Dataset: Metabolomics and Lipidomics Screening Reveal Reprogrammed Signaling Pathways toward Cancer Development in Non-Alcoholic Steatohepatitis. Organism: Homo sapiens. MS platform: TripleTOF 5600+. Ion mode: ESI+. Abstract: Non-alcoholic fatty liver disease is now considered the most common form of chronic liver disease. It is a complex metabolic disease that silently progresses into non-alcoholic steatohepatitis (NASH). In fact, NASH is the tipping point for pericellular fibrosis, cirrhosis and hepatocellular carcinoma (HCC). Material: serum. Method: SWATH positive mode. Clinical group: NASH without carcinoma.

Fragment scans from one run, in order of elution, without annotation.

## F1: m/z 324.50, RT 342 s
- 166.0874,999
- 120.0815,570
- 302.2110,286
- 321.1442,284
- 310.1316,277
- 319.1335,248
- 305.1434,150
- 210.0520,131
- 226.0251,115
- 307.0785,109
- 301.1480,99
- 317.1232,93
- 284.1898,91
- 167.0907,89
- 152.0717,88
- 292.1241,87
- 320.1346,83
- 303.2135,75
- 160.0773,70
- 313.0739,70
- 197.9318,69
- 140.0667,69
- 288.1123,65
- 185.0530,58
- 311.1342,56
- 231.1367,56
- 149.0605,52
- 130.0863,52
- 220.0966,52
- 265.1619,51
- 111.1161,50
- 121.0849,50
- 303.1121,50
- 297.1539,49
- 295.1413,49
- 150.0990,48

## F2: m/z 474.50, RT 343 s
- 341.0182,999
- 429.0864,956
- 445.1194,943
- 446.1173,577
- 221.0843,576
- 369.1194,445
- 147.0639,419
- 295.1002,384
- 430.0876,360
- 226.0248,353
- 207.0295,332
- 342.0159,317
- 210.0485,311
- 281.0497,309
- 447.1188,295
- 359.0287,281
- 459.1711,280
- 462.1525,215
- 241.9949,200
- 470.2004,181
- 343.0182,175
- 413.1049,175
- 432.0923,173
- 464.1718,168
- 455.1522,166
- 472.6834,164
- 371.1230,161
- 468.1263,155
- 465.1520,155
- 205.0762,152
- 382.1633,147
- 439.0845,146
- 223.0702,145
- 443.1419,141
- 370.1207,140
- 434.0681,139

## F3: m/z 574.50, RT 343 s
- 558.2360,999
- 241.9980,430
- 226.0229,369
- 355.0681,323
- 564.3323,292
- 560.1098,288
- 166.0885,269
- 324.1546,266
- 471.0458,264
- 222.0839,255
- 210.0485,240
- 571.2518,233
- 563.0869,231
- 553.2789,202
- 559.2432,201
- 506.1551,192
- 552.2167,173
- 555.1143,172
- 296.1094,169
- 221.0859,164
- 369.1370,164
- 269.0411,161
- 558.1296,144
- 120.0832,141
- 370.1213,130
- 447.1225,129
- 295.1127,126
- 572.3348,117
- 563.2090,115
- 562.5771,115
- 560.2349,115
- 556.1796,115

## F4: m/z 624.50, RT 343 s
- 610.1842,999
- 611.1873,665
- 612.1821,654
- 613.1821,344
- 355.0702,322
- 242.0022,123
- 356.0755,116
- 221.0847,100
- 357.0674,73
- 614.1808,71
- 166.0868,65
- 615.1823,62
- 604.9258,59
- 609.2012,56
- 295.1060,54
- 307.9371,50
- 281.0498,50
- 530.9866,49
- 620.9244,47
- 112.8942,47
- 602.2769,47
- 578.1199,46
- 574.1235,46
- 611.1046,45
- 226.0234,45
- 605.6034,44
- 620.3369,41
- 608.2928,41
- 326.9644,39
- 487.0233,37
- 611.9551,36
- 463.0406,36
- 616.1572,35
- 266.9987,31

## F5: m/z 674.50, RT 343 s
- 429.0925,999
- 241.9994,816
- 657.3262,668
- 355.0762,606
- 430.0849,544
- 307.9521,512
- 471.0533,506
- 226.0272,504
- 371.0986,502
- 341.0225,486
- 431.0850,483
- 357.0517,438
- 651.3224,370
- 655.2399,336
- 651.1782,296
- 487.0180,290
- 166.0861,282
- 112.8975,279
- 356.0789,273
- 546.9990,271
- 342.0122,270
- 375.9039,255
- 367.9585,252
- 281.0512,243
- 663.7905,224
- 353.1483,218
- 304.7366,202
- 541.2243,202
- 531.1070,200
- 271.0188,191
- 481.0491,190
- 269.0403,190
- 445.1389,183
- 430.1081,182
- 344.0125,161
- 207.0370,125

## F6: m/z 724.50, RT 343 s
- 242.0024,999
- 716.2953,856
- 717.3179,798
- 226.0248,639
- 711.3171,424
- 388.0515,402
- 487.0221,401
- 716.8545,368
- 721.2704,366
- 709.8630,335
- 704.2330,301
- 112.8975,267
- 707.8579,242
- 706.2635,241
- 702.8150,241
- 307.9374,239
- 585.1837,220
- 472.0442,197
- 465.0302,196
- 204.0428,195
- 114.8904,183
- 716.3710,182
- 471.0381,149
- 239.1026,140
- 376.8966,132
- 375.8993,132
- 211.0562,132
- 371.1176,131
- 361.9308,130

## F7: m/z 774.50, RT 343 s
- 758.4113,999
- 758.2125,650
- 759.2312,559
- 759.4298,360
- 760.2240,209
- 754.3419,206
- 760.2711,180
- 241.9969,176
- 751.9971,169
- 761.2978,151
- 760.4242,113
- 112.8950,84
- 487.0127,83
- 341.0124,76
- 759.3156,76
- 768.5929,76
- 764.1829,75
- 764.3000,75
- 762.2244,75
- 756.3019,75
- 728.0030,74
- 226.0263,72
- 686.9216,72
- 431.8495,71
- 616.0902,68
- 556.2129,64
- 281.0553,63
- 530.0303,63
- 504.1047,61
- 758.2953,58
- 772.6664,57
- 758.0075,57
- 765.9972,57
- 751.3253,57
- 751.3679,57
- 760.5839,56

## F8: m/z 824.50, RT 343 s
- 813.3395,999
- 814.3765,771
- 241.9982,590
- 822.3787,443
- 819.6572,442
- 810.5854,440
- 821.8967,420
- 204.0421,361
- 821.4007,277
- 355.0729,256
- 819.0225,221
- 803.3683,219
- 800.8086,219
- 221.0945,217
- 786.3992,217
- 112.8950,186
- 226.0079,174
- 817.4148,167
- 821.6800,166
- 806.1526,164
- 803.6045,164
- 674.9047,150
- 114.8933,146
- 584.9343,140
- 820.8939,140
- 291.9749,132
- 285.0085,114
- 817.8994,110
- 815.3811,110
- 810.7583,110
- 805.3469,110
- 699.6310,102
- 489.0187,85
- 816.6342,83
- 166.0856,75
- 282.0512,65

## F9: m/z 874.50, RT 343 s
- 870.3679,999
- 870.0753,921
- 868.6845,566
- 241.9944,563
- 871.4129,496
- 869.3085,461
- 284.9972,429
- 851.0477,424
- 856.8978,353
- 872.3970,284
- 871.9216,284
- 868.3474,283
- 860.6657,282
- 857.1642,281
- 780.4069,268
- 600.1871,235
- 226.0228,218
- 502.9765,215
- 870.4218,214
- 866.7460,212
- 487.0345,212
- 866.3552,212
- 858.7982,211
- 858.3348,211
- 858.4092,211
- 853.5586,210
- 852.2635,210
- 851.3403,210
- 842.6600,209
- 112.8947,206
- 774.6223,201
- 770.7516,200
- 244.0052,170
- 114.8898,168
- 292.1100,164

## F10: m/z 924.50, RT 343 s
- 740.2827,999
- 869.3260,546
- 741.2865,432
- 870.3259,261
- 611.2374,238
- 852.3018,235
- 853.2967,114
- 871.3280,104
- 851.3328,103
- 677.2471,98
- 742.2873,90
- 497.1947,84
- 594.2043,77
- 909.3325,73
- 612.2393,69
- 905.7625,63
- 660.2125,62
- 922.9988,54
- 723.2464,52
- 563.2041,50
- 722.2523,48
- 373.1377,48
- 448.1661,48
- 546.1735,47
- 678.2527,47
- 907.2415,45
- 241.9943,44
- 613.2382,44
- 705.1890,44
- 835.2816,43
- 911.3227,43
- 920.6662,41
- 910.2988,41
- 724.2660,41
- 841.3445,39
- 834.2828,37

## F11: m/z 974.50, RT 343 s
- 966.3499,999
- 967.3499,496
- 944.3644,276
- 968.3428,181
- 945.3663,151
- 969.3671,53
- 946.3579,45
- 869.3336,35
- 740.2885,33
- 870.3574,32

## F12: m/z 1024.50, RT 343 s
- 1004.2994,999
- 1005.3051,679
- 1020.2635,385
- 1010.3206,345
- 1022.2793,308
- 1006.2835,238
- 1011.3193,182
- 1017.8392,153
- 1007.3327,152
- 982.3036,142
- 241.9982,132
- 112.8963,122
- 1007.2677,114
- 1021.2753,96
- 1010.3634,95
- 988.3514,75
- 1009.3058,57
- 1001.1772,57
- 967.2742,56
- 944.3355,55
- 873.0353,53
- 204.0556,51
- 1019.0155,38
- 1015.3762,38
- 989.2928,38
- 982.3420,38
- 962.1991,37
- 359.9078,34
- 307.9449,32

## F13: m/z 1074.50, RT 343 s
- 1064.2523,999
- 1054.2892,590
- 1059.3484,497
- 241.9970,491
- 1071.2272,466
- 1065.2272,461
- 1065.6826,461
- 1010.3026,388
- 1070.3065,333
- 1060.2404,329
- 1055.7938,328
- 1051.0544,327
- 1051.7780,327
- 1071.3790,264
- 1067.5643,264
- 1053.3082,262
- 1051.5032,262
- 991.5506,254
- 970.6810,251
- 112.8971,206
- 1055.2482,198
- 1071.3005,198
- 1052.4333,198
- 1057.7699,197
- 375.8966,196
- 323.1053,181
- 1071.8876,132
- 1070.7875,132
- 1068.3027,132
- 1062.0253,132
- 1056.2618,131
- 1054.8029,131
- 1052.3276,131
- 1050.4502,131

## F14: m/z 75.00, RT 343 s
- 56.0502,999
- 59.0516,751
- 55.0546,298
- 72.0811,156
- 69.0442,131
- 55.0196,101
- 60.0474,93
- 61.0403,93
- 72.0443,76
- 57.0700,74
- 53.0038,65
- 57.0352,57
- 70.0668,42
- 57.0531,38
- 53.0397,36
- 54.0345,33

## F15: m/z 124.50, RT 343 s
- 100.0746,999
- 120.0798,477
- 56.0493,404
- 103.0542,389
- 77.0387,350
- 91.0542,169
- 118.0861,158
- 59.0489,149
- 58.0655,143
- 101.0765,117
- 51.0229,111
- 65.0383,104
- 93.0677,75
- 82.0645,74
- 72.0801,73
- 121.0848,71
- 53.0392,62
- 105.0680,51
- 89.0580,46
- 122.0935,45
- 104.0583,44
- 121.0286,43
- 79.0535,41
- 55.0559,39
- 59.0721,38
- 73.0653,38
- 70.0645,36
- 119.0867,34
- 117.0591,31
- 50.0163,30

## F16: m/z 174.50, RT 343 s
- 120.0819,999
- 103.0552,236
- 121.0850,147
- 166.0879,104
- 77.0393,75
- 93.0707,55
- 91.0554,54
- 79.0549,47
- 131.0506,43

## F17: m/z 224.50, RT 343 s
- 163.0975,999
- 209.1042,906
- 149.0246,694
- 205.1606,659
- 103.0405,555
- 120.0831,537
- 152.0719,456
- 146.0618,447
- 87.0454,382
- 210.0523,379
- 159.0679,323
- 89.0590,310
- 217.1096,299
- 166.0862,295
- 191.0931,264
- 145.0993,257
- 220.1830,245
- 129.0713,233
- 91.0543,232
- 192.0672,229
- 206.1656,217
- 219.1765,214
- 59.0511,213
- 208.1357,208
- 120.0460,204
- 136.0778,199
- 174.0582,199
- 164.0977,194
- 177.0623,193
- 133.0909,187
- 121.0639,178
- 195.1279,178
- 77.0383,177
- 94.0656,168
- 69.0704,167
- 111.1169,165

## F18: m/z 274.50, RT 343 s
- 149.0242,999
- 120.0817,143
- 150.0293,112
- 150.0788,104
- 166.0868,98
- 205.0886,87
- 121.0292,52
- 258.1132,38
- 137.0511,37
- 232.0329,33
- 210.0527,32
- 136.0687,31
- 271.1902,30

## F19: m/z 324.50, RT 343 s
- 166.0863,999
- 120.0801,669
- 302.2064,500
- 319.1354,285
- 321.1420,283
- 305.1396,216
- 310.1265,189
- 307.0521,164
- 147.1116,143
- 311.1229,118
- 303.1024,113
- 130.0848,105
- 226.0251,102
- 182.0789,96
- 149.0571,92
- 301.1415,91
- 167.0873,89
- 259.1234,84
- 306.1662,82
- 210.0514,82
- 145.0596,81
- 303.2073,78
- 84.0813,77
- 319.0846,74
- 316.1159,73
- 156.0817,70
- 160.0747,69
- 292.1187,67
- 317.1212,67
- 309.1411,66
- 322.1955,64
- 307.1777,63
- 121.0837,61
- 153.0661,60
- 320.1240,60
- 197.9286,58

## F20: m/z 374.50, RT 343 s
- 355.0705,999
- 149.0211,734
- 363.1618,720
- 371.0999,598
- 356.0752,543
- 266.9999,437
- 166.0840,413
- 351.1075,408
- 365.1279,377
- 226.0230,348
- 357.0689,330
- 364.1610,286
- 182.0830,276
- 241.9982,267
- 120.0810,253
- 210.0485,249
- 188.0665,204
- 73.0450,186
- 351.9336,179
- 199.9246,177
- 252.0703,163
- 355.1639,155
- 281.0535,139
- 353.1443,136
- 295.8752,136
- 268.0020,124
- 268.9887,124
- 341.1827,121
- 319.1317,117
- 372.1035,114
- 361.1287,113
- 277.1254,109
- 371.3178,102
- 207.0269,100
- 349.9322,98
- 341.0990,97

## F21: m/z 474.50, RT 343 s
- 445.1210,999
- 341.0181,841
- 429.0936,679
- 221.0843,522
- 446.1254,473
- 472.6864,419
- 207.0348,363
- 369.1227,354
- 147.0675,342
- 295.1061,297
- 430.0889,247
- 459.1848,241
- 281.0576,230
- 447.1196,223
- 460.1711,222
- 187.0710,206
- 435.1695,206
- 370.1253,199
- 382.1685,197
- 431.0873,195
- 222.0892,192
- 226.0272,189
- 453.1934,180
- 343.0157,178
- 455.1667,167
- 240.1381,167
- 342.0217,167
- 241.9955,157
- 371.1211,151
- 462.1569,135
- 149.0500,134
- 467.1681,130
- 462.2433,130
- 269.0377,129
- 73.0470,123
- 458.1489,120

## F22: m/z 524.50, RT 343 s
- 281.0532,999
- 519.1358,384
- 503.1053,336
- 282.0527,316
- 520.1464,312
- 415.0361,301
- 241.9980,234
- 521.1514,221
- 221.0867,206
- 283.0539,200
- 147.0667,195
- 504.1009,171
- 326.9677,167
- 505.6608,154
- 417.0461,150
- 503.2458,140
- 341.0209,136
- 280.1540,132
- 505.1046,130
- 299.0631,123
- 327.9716,119
- 506.2703,118
- 222.0754,117
- 226.0235,115
- 519.2532,113
- 513.1968,113
- 520.2080,107
- 416.0375,102
- 329.1239,95
- 511.1603,95
- 295.1119,95
- 506.3369,94
- 503.1547,94

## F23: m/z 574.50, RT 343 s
- 558.2354,999
- 553.2650,378
- 559.2446,328
- 551.3397,231
- 226.0277,202
- 572.9938,191
- 571.1895,191
- 560.2703,189
- 555.2255,167
- 166.0857,150
- 371.1118,146
- 397.1004,134
- 307.9396,133
- 556.4423,127
- 535.1960,123
- 324.1482,121
- 222.0813,120
- 169.0782,115
- 167.0905,115
- 436.2042,112
- 210.0467,110
- 571.2678,106
- 355.0669,101
- 550.2317,95
- 223.0864,93
- 295.0988,92
- 402.9981,89
- 568.2878,85
- 551.2071,84
- 558.3331,84
- 552.1039,83

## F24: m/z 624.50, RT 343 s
- 355.0634,999
- 610.1836,993
- 611.1887,627
- 612.1809,429
- 613.1809,330
- 221.0830,325
- 356.0700,294
- 281.0482,251
- 326.9537,217
- 241.9954,204
- 357.0686,187
- 615.1826,171
- 267.0021,157
- 226.0242,140
- 112.8945,139
- 400.9886,117
- 223.0778,108
- 614.2706,93
- 402.9826,85
- 297.0872,83
- 282.0552,81
- 114.8922,69
- 617.3227,66
- 607.2448,65
- 544.0568,62
- 147.0638,61
- 372.1025,61
- 358.0616,61
- 517.1693,60
- 341.0327,60
- 489.0375,59
- 166.0844,58
- 291.9644,55
- 210.0398,54
- 606.2778,52
- 605.1149,52

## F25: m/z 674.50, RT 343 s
- 242.0000,999
- 341.0214,782
- 429.0894,777
- 355.0685,607
- 221.0844,416
- 431.0966,397
- 430.0898,360
- 369.1261,332
- 226.0249,327
- 307.9447,320
- 373.0926,301
- 652.6746,265
- 112.8960,260
- 281.0555,248
- 489.0718,232
- 207.0264,226
- 147.0659,211
- 295.1048,209
- 222.0826,195
- 415.8738,176
- 285.0121,175
- 640.1761,175
- 667.2611,157
- 471.0261,150
- 204.0333,149
- 356.0837,148
- 267.0018,141
- 409.0135,140
- 402.0008,139
- 399.9195,138
- 655.7449,133
- 652.2994,133
- 653.2231,133

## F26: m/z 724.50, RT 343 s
- 716.3050,999
- 717.3155,828
- 241.9990,501
- 226.0233,445
- 718.1827,274
- 718.3016,274
- 708.3690,272
- 702.2781,271
- 435.1751,267
- 307.9350,179
- 547.7886,179
- 489.0094,170
- 477.8871,168
- 457.0583,164
- 720.4325,137
- 112.8932,136
- 696.1464,135
- 555.1143,120
- 513.0411,116
- 204.0475,110
- 308.9321,90
- 242.0201,80
- 712.3625,68
- 611.2430,63
- 514.0491,58
- 397.0975,51
- 228.0165,39

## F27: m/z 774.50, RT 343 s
- 758.4215,999
- 758.2285,679
- 759.2294,585
- 760.2350,547
- 760.4291,452
- 759.4292,319
- 754.2539,164
- 751.3458,164
- 753.0314,163
- 242.0023,157
- 684.2445,147
- 765.0096,145
- 755.2769,143
- 281.0547,125
- 429.0975,124
- 760.2933,123
- 755.8165,122
- 503.1159,118
- 226.0238,107
- 736.9926,80
- 307.9435,72
- 505.1008,67
- 430.1035,61
- 764.6610,61
- 761.3397,61
- 678.8876,58
- 665.0864,57
- 599.6855,54
- 204.0415,53
- 555.9631,52
- 555.0311,52
- 761.2166,51
- 429.0719,46
- 415.0364,46
- 417.8778,45
- 415.0937,45

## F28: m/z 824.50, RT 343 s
- 813.3726,999
- 820.8919,721
- 802.3076,660
- 242.0000,477
- 821.6385,409
- 803.0121,404
- 817.1322,357
- 816.3630,305
- 802.4080,303
- 226.0200,257
- 817.3986,255
- 811.1364,254
- 808.0877,230
- 822.3561,204
- 818.3760,204
- 817.6248,204
- 814.3433,203
- 809.0141,203
- 806.5256,202
- 689.8710,187
- 291.9709,184
- 623.1328,178
- 520.6049,163
- 114.8885,154
- 821.3701,153
- 816.8918,153
- 816.3290,153
- 813.9985,153
- 810.4728,152
- 810.8691,152
- 807.6288,152
- 806.3291,152
- 803.3585,151
- 427.0938,147

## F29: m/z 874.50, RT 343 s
- 870.3181,999
- 870.3837,861
- 871.3897,647
- 858.1472,453
- 241.9973,428
- 112.8959,420
- 853.2983,374
- 854.3520,348
- 307.9403,321
- 869.3464,215
- 868.4889,214
- 852.2940,214
- 862.7219,214
- 842.3198,211
- 826.3216,209
- 616.0928,205
- 487.0096,201
- 244.0034,172
- 872.3428,161
- 869.4006,161
- 860.3964,160
- 857.3609,160
- 836.0891,158
- 785.5955,153
- 204.0380,143
- 274.1010,120
- 269.0278,119
- 226.0278,110
- 869.2631,107
- 853.4389,106
- 825.3071,105
- 740.3010,99
- 114.8942,98
- 851.3502,80
- 292.1038,78

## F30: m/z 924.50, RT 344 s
- 740.2871,999
- 869.3258,765
- 741.2888,424
- 870.3265,291
- 611.2408,237
- 852.3044,236
- 909.3257,213
- 723.2698,104
- 612.2381,92
- 742.2808,92
- 851.3358,92
- 853.3020,91
- 677.2361,91
- 871.3234,79
- 382.1689,78
- 907.2644,76
- 497.1999,75
- 854.3030,65
- 594.2106,63
- 576.2087,60
- 448.1655,60
- 373.1369,59
- 567.2087,58
- 911.3046,58
- 722.2762,56
- 908.3181,51
- 705.2415,48
- 613.2482,48
- 577.2095,48
- 563.1951,43
- 431.1471,42
- 678.2438,39
- 724.2730,39
- 488.1600,39
- 585.1777,36
- 498.2008,36

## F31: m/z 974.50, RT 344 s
- 966.3475,999
- 967.3546,443
- 944.3629,405
- 945.3697,200
- 968.3483,160
- 869.3293,70
- 740.2902,51
- 946.3848,49

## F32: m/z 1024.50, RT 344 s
- 1004.2998,999
- 1005.3002,564
- 1010.3174,331
- 1020.2962,175
- 1006.3249,163
- 1007.3089,162
- 1006.2578,142
- 982.3170,118
- 1002.4185,114
- 1011.3115,104
- 1022.3157,98
- 1015.7543,97
- 1021.2723,88
- 1011.0967,86
- 1003.1328,86
- 986.2703,85
- 1004.4259,76
- 1011.3662,76
- 1010.9940,65
- 1012.3561,65
- 241.9982,64
- 1020.9459,54
- 966.3125,53
- 112.8957,51
- 1002.8838,49
- 1022.6768,43
- 1014.8813,43
- 1009.4269,43
- 1008.3145,43
- 1001.2149,43
- 994.7817,43
- 989.2751,43
- 1003.7141,33

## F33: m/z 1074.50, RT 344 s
- 1064.2205,999
- 1054.2759,537
- 1058.2227,534
- 1060.1992,508
- 1067.2841,408
- 1058.8981,384
- 1065.2573,384
- 241.9941,367
- 1068.7418,309
- 1057.2350,306
- 1061.2200,305
- 1070.2487,283
- 1069.8911,255
- 1066.2543,255
- 1026.3046,250
- 1064.2815,205
- 1069.7341,204
- 1055.2854,203
- 1051.3199,203
- 1050.7430,202
- 1048.2242,202
- 307.9374,179
- 112.8914,168
- 1071.2539,155
- 1071.4736,153
- 1072.2251,153
- 1072.6969,153
- 1069.9235,153
- 1070.3762,153
- 1068.2151,153
- 1067.6678,153
- 1055.1194,152
- 1050.9491,152
- 1037.2322,151
- 1007.4224,149
- 988.3914,147

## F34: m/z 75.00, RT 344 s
- 56.0490,999
- 59.0495,675
- 55.0528,230
- 61.0298,84
- 72.0815,84
- 60.0477,81
- 69.0450,78
- 53.0014,77
- 57.0328,73
- 55.0172,54
- 53.0374,42
- 65.0375,39
- 72.0446,39
- 54.0338,37
- 58.0318,33
- 58.0679,32

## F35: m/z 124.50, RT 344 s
- 100.0747,999
- 120.0805,404
- 103.0541,342
- 56.0492,328
- 77.0383,295
- 118.0859,227
- 82.0643,143
- 101.0776,137
- 91.0537,129
- 59.0492,125
- 55.0538,124
- 58.0651,121
- 65.0380,79
- 51.0225,75
- 121.0270,64
- 93.0625,60
- 79.0547,52
- 121.0807,51
- 119.0750,48
- 53.0376,46
- 78.0417,42
- 114.0892,41
- 57.0546,36
- 122.0984,36
- 73.0634,35
- 72.0798,33
- 83.0661,33
- 61.0374,32
- 92.0566,31
- 70.0654,30

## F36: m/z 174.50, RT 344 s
- 120.0815,999
- 103.0549,227
- 121.0849,163
- 166.0880,125
- 77.0391,72
- 93.0702,70
- 79.0552,59
- 104.0580,50
- 91.0553,48
- 131.0515,43
- 167.0921,43
- 107.0496,35
- 118.0656,32
- 100.0770,30

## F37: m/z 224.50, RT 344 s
- 209.1028,999
- 163.0975,916
- 149.0255,619
- 217.1056,612
- 205.1608,581
- 191.0912,576
- 103.0396,517
- 146.0624,389
- 152.0720,385
- 210.0516,342
- 159.0675,329
- 87.0445,323
- 220.1830,274
- 120.0816,262
- 133.0879,257
- 89.0607,250
- 195.1233,238
- 192.0681,220
- 219.1765,207
- 118.0673,199
- 147.0713,187
- 177.0566,164
- 128.0612,163
- 163.0415,161
- 211.1399,158
- 214.0935,152
- 208.1323,147
- 121.1000,143
- 129.0726,142
- 121.0613,138
- 211.1076,138
- 120.0476,137
- 149.0598,135
- 136.0754,133
- 166.0869,131
- 165.0612,131

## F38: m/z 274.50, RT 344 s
- 149.0237,999
- 150.0772,151
- 120.0806,136
- 205.0886,110
- 150.0283,108
- 166.0862,93
- 261.0395,48
- 226.0252,41
- 152.0699,33
- 121.0285,32
- 258.1111,31
- 265.1558,31
- 253.0699,31

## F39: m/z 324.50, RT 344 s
- 166.0836,999
- 120.0801,615
- 302.2046,580
- 310.1271,368
- 321.1255,354
- 319.1364,255
- 305.1195,234
- 307.0463,203
- 226.0231,201
- 303.2088,194
- 130.0846,173
- 303.1092,168
- 197.9279,151
- 295.1315,139
- 311.1205,138
- 147.1101,138
- 199.1694,127
- 317.0993,125
- 292.1180,116
- 155.1055,114
- 152.0677,110
- 320.1237,105
- 241.9942,102
- 210.0513,98
- 239.1532,98
- 121.0817,98
- 111.1136,96
- 225.1592,89
- 301.1316,87
- 84.0797,87
- 167.0850,85
- 306.1352,80
- 306.1779,80
- 149.0211,80
- 319.0885,78
- 160.0728,73

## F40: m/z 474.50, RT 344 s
- 445.1214,999
- 341.0189,701
- 429.0880,563
- 446.1235,525
- 369.1248,410
- 472.6870,408
- 459.1767,382
- 447.1175,378
- 435.1677,341
- 221.0847,340
- 147.0653,301
- 295.1039,295
- 462.1542,282
- 464.1725,237
- 430.0866,236
- 342.0190,233
- 226.0224,186
- 443.1364,182
- 455.1673,178
- 207.0333,175
- 343.0169,169
- 453.1448,166
- 370.1231,165
- 281.0493,162
- 469.2037,156
- 240.1383,156
- 187.0729,151
- 382.1702,149
- 297.0948,141
- 371.1207,139
- 426.6606,138
- 457.1700,134
- 435.6704,127
- 223.0853,122
- 102.0556,121
- 460.1790,118
